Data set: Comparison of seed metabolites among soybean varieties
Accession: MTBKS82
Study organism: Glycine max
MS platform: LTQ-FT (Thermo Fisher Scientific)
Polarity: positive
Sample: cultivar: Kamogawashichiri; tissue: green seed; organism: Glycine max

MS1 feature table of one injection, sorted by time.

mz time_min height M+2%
810.828 12.70 1.0e3 -
378.016 12.74 1.3e3 -
377.041 12.74 1.1e3 -
1494.911 12.83 1.0e3 -
469.241 12.88 2.5e3 -
378.016 12.93 1.1e3 -
242.566 13.02 1.1e3 -
391.285 13.07 1.8e3 -
538.218 13.11 5.6e3 -
420.186 13.16 4.4e3 -
438.197 13.16 3.7e3 -
420.169 13.16 8.6e2 -
267.144 13.21 3.1e3 -
284.171 13.21 2.0e3 -
485.124 13.25 7.4e3 -
486.127 13.25 1.6e3 -
1052.483 13.25 1.3e3 -
552.143 13.35 6.4e3 -
348.131 13.35 1.7e3 -
810.395 13.35 1.2e3 -
376.018 13.35 1.0e3 -
552.122 13.35 9.0e2 -
512.192 13.44 2.2e3 -
499.156 13.59 3.5e3 -
540.947 13.59 1.9e3 -
376.019 13.59 1.4e3 -
235.180 13.64 7.0e3 -
810.394 13.64 1.0e3 -
304.641 13.64 8.8e2 -
378.016 13.68 1.5e3 -
235.177 13.68 1.2e3 -
413.166 13.68 1.1e3 -
611.288 13.68 9.1e2 -
428.187 13.73 2.5e3 -
1141.661 13.78 1.5e3 -
587.305 13.83 1.9e3 -
401.690 13.88 3.5e3 -
607.258 13.88 1.5e3 -
784.553 13.88 1.2e3 -
1119.818 13.88 9.7e2 -
